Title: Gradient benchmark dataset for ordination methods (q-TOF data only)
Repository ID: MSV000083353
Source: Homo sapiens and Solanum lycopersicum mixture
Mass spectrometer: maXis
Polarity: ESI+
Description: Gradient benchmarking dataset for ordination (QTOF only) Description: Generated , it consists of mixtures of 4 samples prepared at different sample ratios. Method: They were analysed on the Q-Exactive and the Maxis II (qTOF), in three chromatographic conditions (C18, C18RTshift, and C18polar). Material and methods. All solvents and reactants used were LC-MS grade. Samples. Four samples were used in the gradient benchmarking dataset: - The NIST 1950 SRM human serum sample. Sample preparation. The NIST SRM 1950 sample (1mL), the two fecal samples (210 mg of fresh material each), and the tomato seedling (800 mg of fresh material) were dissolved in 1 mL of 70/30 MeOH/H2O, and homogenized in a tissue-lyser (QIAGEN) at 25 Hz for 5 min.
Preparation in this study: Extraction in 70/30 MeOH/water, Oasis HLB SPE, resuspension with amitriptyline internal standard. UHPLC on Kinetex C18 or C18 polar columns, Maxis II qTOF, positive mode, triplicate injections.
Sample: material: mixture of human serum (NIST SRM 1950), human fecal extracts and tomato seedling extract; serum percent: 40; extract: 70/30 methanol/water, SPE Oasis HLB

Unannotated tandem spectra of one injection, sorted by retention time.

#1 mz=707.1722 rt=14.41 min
Top [above 50% of base peak]: m/z 707.1671
Mid [5-20%]: m/z 357.0681 / 301.0608
Low [below 5%]: m/z 705.5193 / 597.4796 / 595.4658 / 576.5228 / 453.2785 / 375.0878 / 373.1060 / 361.0227 / 360.0305 / 359.0647 / 359.0296 / 358.0746 / 356.0672 / 355.0653 / 343.0129 / 342.0171 / 311.3156 / 310.3067 / 300.0605 / 299.0637 / 297.2169 / 297.0812 / 296.2876 / 287.0005 / 285.0150 / 282.0498 / 241.1977 / 226.0493 / 225.0526 / 224.0631 / 223.0690 / 184.0749 / 135.1099

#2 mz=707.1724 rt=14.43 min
Top [above 50% of base peak]: m/z 707.1691
Mid [5-20%]: m/z 361.0291 / 357.0691 / 299.0606
Low [below 5%]: m/z 597.4852 / 432.0959 / 431.0859 / 430.0937 / 429.0950 / 374.0901 / 373.0983 / 372.1057 / 371.1019 / 362.0281 / 360.0290 / 359.0287 / 358.0702 / 356.0741 / 355.0698 / 343.0139 / 302.0642 / 301.0599 / 300.0606 / 297.0798 / 287.0102 / 286.0040 / 285.0077 / 281.0465 / 227.0382 / 225.0620 / 225.0395 / 224.0643 / 223.0668 / 184.0743 / 167.0575 / 134.9821

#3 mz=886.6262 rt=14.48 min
Top [above 50% of base peak]: m/z 884.6050 / 494.3256
High [20-50%]: m/z 495.3176 / 357.2827 / 341.2822
Mid [5-20%]: m/z 886.6206 / 850.5873 / 771.5003 / 494.2328 / 344.1786 / 323.2860
Low [below 5%]: m/z 851.6073 / 374.1721 / 189.1294

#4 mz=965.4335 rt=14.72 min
Top [above 50% of base peak]: m/z 797.5125
High [20-50%]: m/z 798.5176
Mid [5-20%]: m/z 799.5283 / 797.4561 / 519.2955
Low [below 5%]: m/z 799.4755

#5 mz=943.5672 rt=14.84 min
Top [above 50% of base peak]: m/z 940.5879 / 939.5939
Mid [5-20%]: m/z 941.5793 / 809.4753 / 684.3466 / 683.3721 / 659.3451 / 497.3133 / 409.1830 / 381.0321 / 336.2644 / 335.2588 / 335.1490 / 313.2719 / 279.2393 / 239.2346 / 173.1322 / 127.0350
Low [below 5%]: m/z 940.5137 / 939.4988 / 938.5794 / 810.4305 / 809.4225 / 682.3466 / 498.3110 / 479.1909 / 475.3118 / 457.0681 / 410.1971 / 352.2226 / 261.2228 / 240.2409 / 231.0477 / 222.1020 / 117.0976 / 99.0246

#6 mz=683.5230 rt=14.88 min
Top [above 50% of base peak]: m/z 683.5228 / 401.2650
High [20-50%]: m/z 403.2822 / 402.2675
Mid [5-20%]: m/z 404.2841
Low [below 5%]: m/z 623.5126 / 365.3068 / 261.2133 / 188.9074 / 173.1151 / 161.0970 / 147.1163

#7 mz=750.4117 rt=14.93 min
Top [above 50% of base peak]: m/z 709.3773
High [20-50%]: m/z 711.3853 / 710.3779
Mid [5-20%]: m/z 712.3517 / 683.5090 / 401.2624 / 345.1631 / 149.1387
Low [below 5%]: m/z 706.3864 / 695.3499 / 641.4941 / 575.5151

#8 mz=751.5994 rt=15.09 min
Top [above 50% of base peak]: m/z 711.3804 / 709.3757 / 357.2770
High [20-50%]: m/z 710.3824 / 358.2833
Mid [5-20%]: m/z 712.3775 / 709.2943 / 683.5181 / 359.2942 / 347.1752 / 339.2733 / 297.2641 / 275.1948 / 263.2072 / 247.1684 / 184.0691 / 181.1192 / 175.1487 / 163.1451 / 135.1147
Low [below 5%]: m/z 693.3479 / 684.5183 / 401.2529 / 357.2044 / 355.2299 / 340.2830 / 277.1802 / 261.1795 / 251.1672 / 249.0430 / 243.2110 / 222.1524 / 221.1423 / 195.0663 / 182.0560 / 134.9771

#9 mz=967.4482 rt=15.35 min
Top [above 50% of base peak]: m/z 800.5336 / 799.5292
Mid [5-20%]: m/z 801.5422 / 521.2988 / 519.2976 / 284.8092

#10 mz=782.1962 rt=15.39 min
Top [above 50% of base peak]: m/z 611.4646 / 358.0725 / 357.0687 / 356.0759 / 355.0696 / 332.2715 / 331.2652 / 302.0630 / 301.0599 / 300.0698 / 285.0095 / 227.0374 / 225.0451 / 223.0649 / 184.0721 / 115.0741
High [20-50%]: m/z 721.5346 / 213.1065

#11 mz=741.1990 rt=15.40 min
Top [above 50% of base peak]: m/z 359.0278 / 299.0611
High [20-50%]: m/z 300.0602 / 239.0938 / 167.0553
Mid [5-20%]: m/z 429.0864 / 416.0349 / 415.0352 / 361.0260 / 360.0302 / 355.0656 / 346.9746 / 345.9798 / 344.9785 / 343.0008 / 341.0207 / 301.0637 / 285.0050 / 281.0512 / 226.0415 / 225.0438 / 168.0547 / 149.0432
Low [below 5%]: m/z 503.0987 / 430.0946 / 417.0406 / 357.0597 / 356.0689 / 343.9954 / 326.9685 / 267.0143 / 240.1025 / 227.0511 / 221.0885 / 148.9994 / 93.0702

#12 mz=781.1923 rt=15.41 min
Top [above 50% of base peak]: m/z 781.1865
Mid [5-20%]: m/z 373.0983 / 361.0294 / 359.0248 / 358.0669 / 357.0686 / 356.0701 / 355.0734 / 301.0600 / 300.0619 / 299.0594 / 225.0495 / 223.0625
Low [below 5%]: m/z 446.1194 / 445.1175 / 431.0894 / 430.0860 / 429.0850 / 416.0372 / 375.0860 / 374.1003 / 372.1019 / 371.1045 / 360.0288 / 331.2677 / 303.0221 / 297.0834 / 287.0121 / 286.0108 / 285.0116 / 281.0515 / 224.0633 / 207.0358 / 169.0496 / 168.0631 / 167.0559

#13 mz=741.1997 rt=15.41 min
Top [above 50% of base peak]: m/z 359.0279 / 299.0611
High [20-50%]: m/z 300.0616 / 239.0949 / 225.0434 / 167.0547
Mid [5-20%]: m/z 503.1062 / 429.0881 / 417.0334 / 416.0367 / 415.0397 / 361.0299 / 360.0262 / 355.0712 / 344.9742 / 341.0202 / 301.0580 / 285.0107 / 281.0530 / 240.0948 / 168.0575 / 149.0443
Low [below 5%]: m/z 504.1078 / 430.0971 / 418.9920 / 357.0752 / 356.0732 / 346.9747 / 345.9741 / 342.0149 / 303.0134 / 299.0187 / 241.0980 / 226.0428 / 221.0901 / 147.0633

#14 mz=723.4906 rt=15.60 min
Top [above 50% of base peak]: m/z 685.4321 / 607.3915 / 551.3267 / 495.2640
High [20-50%]: m/z 664.4590 / 663.4532 / 608.3957 / 552.3295 / 496.2660
Mid [5-20%]: m/z 686.4453 / 609.3953 / 553.3325 / 551.2742 / 439.2000
Low [below 5%]: m/z 685.3313 / 666.4503 / 665.4691 / 612.4565 / 595.4763 / 554.3250 / 497.5141 / 497.2760 / 440.2016 / 383.1516 / 145.1060 / 87.0400

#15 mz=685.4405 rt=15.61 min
Top [above 50% of base peak]: m/z 685.4348
Low [below 5%]: m/z 683.5378 / 683.4922 / 656.4740 / 655.4644 / 627.4801 / 623.4973 / 575.5110 / 443.2485 / 413.2373 / 339.2683 / 294.2552 / 284.8196 / 239.1239 / 236.1413 / 190.8978 / 187.0405 / 184.0755 / 163.1532 / 109.0619

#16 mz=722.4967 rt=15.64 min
Top [above 50% of base peak]: m/z 607.3924 / 551.3278 / 495.2663
High [20-50%]: m/z 685.4327 / 663.4529 / 608.3954 / 552.3314 / 496.2677
Mid [5-20%]: m/z 664.4568 / 553.3364 / 440.2076 / 439.2031
Low [below 5%]: m/z 665.4544 / 609.3989 / 607.3083 / 497.2610 / 495.1896 / 383.1421

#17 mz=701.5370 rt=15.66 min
Top [above 50% of base peak]: m/z 701.5305 / 401.2681
High [20-50%]: m/z 402.2699
Mid [5-20%]: m/z 323.2617
Low [below 5%]: m/z 641.5115 / 601.5109 / 600.4975 / 599.4813 / 403.2739 / 324.2570 / 321.2414 / 125.0201

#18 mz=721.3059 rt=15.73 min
Top [above 50% of base peak]: m/z 607.3916 / 551.3277 / 495.2654
High [20-50%]: m/z 663.4532 / 608.3954 / 553.3808 / 552.3303
Mid [5-20%]: m/z 664.4604 / 664.4125 / 609.4015 / 554.3867 / 553.3305 / 551.2543 / 496.2649 / 439.2046
Low [below 5%]: m/z 665.4647 / 597.4814 / 595.4649 / 555.3856 / 553.2795 / 507.4031 / 497.2745 / 495.1691 / 495.1151 / 475.3608 / 440.2075

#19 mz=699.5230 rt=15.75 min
Top [above 50% of base peak]: m/z 699.5180 / 401.2672 / 321.2392
Mid [5-20%]: m/z 697.4968 / 402.2696 / 322.2440
Low [below 5%]: m/z 641.5168 / 598.4938 / 597.4870 / 362.2695 / 323.2355 / 301.2570 / 277.2128 / 184.0470 / 113.0623

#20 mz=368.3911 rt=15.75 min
Top [above 50% of base peak]: m/z 368.3899
High [20-50%]: m/z 312.3265 / 130.1575
Mid [5-20%]: m/z 313.3339 / 256.2579

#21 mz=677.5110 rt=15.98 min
Top [above 50% of base peak]: m/z 677.5093
High [20-50%]: m/z 590.4764 / 435.2841
Mid [5-20%]: m/z 659.4957 / 591.4775 / 436.2910 / 348.2520 / 128.0308
Low [below 5%]: m/z 675.5021 / 660.4991 / 615.5293 / 590.3713 / 572.4678 / 417.2701 / 377.2731 / 225.9867 / 110.0207

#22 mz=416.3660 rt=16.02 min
Top [above 50% of base peak]: m/z 151.0748
High [20-50%]: m/z 191.1069
Mid [5-20%]: m/z 416.3655 / 177.0927 / 152.0835 / 150.0663 / 119.0841
Low [below 5%]: m/z 205.1592 / 201.1697 / 189.0885 / 176.0737 / 164.0768 / 163.1073 / 153.0861 / 120.0869

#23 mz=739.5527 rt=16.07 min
Top [above 50% of base peak]: m/z 739.5453
High [20-50%]: m/z 461.2861
Mid [5-20%]: m/z 607.3909 / 462.2854 / 359.2546 / 304.2625 / 295.1423 / 251.0545 / 119.0913 / 117.0917

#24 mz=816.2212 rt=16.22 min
Top [above 50% of base peak]: m/z 355.0685 / 239.0948
High [20-50%]: m/z 359.0306 / 300.0611 / 299.0621
Mid [5-20%]: m/z 429.0931 / 419.0000 / 415.0357 / 373.0793 / 357.0671 / 356.0697 / 344.9819 / 303.0231 / 286.0002 / 285.0091 / 283.0492 / 281.0498 / 241.1009 / 240.0851 / 226.0422 / 225.0421 / 221.0846 / 175.1317 / 168.0553 / 167.0527 / 149.0425
Low [below 5%]: m/z 616.5795 / 433.0495 / 417.0437 / 361.0327 / 301.0577 / 295.1143

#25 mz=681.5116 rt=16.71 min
Top [above 50% of base peak]: m/z 681.5043 / 401.2645
Mid [5-20%]: m/z 402.2662
Low [below 5%]: m/z 403.2717 / 401.1927
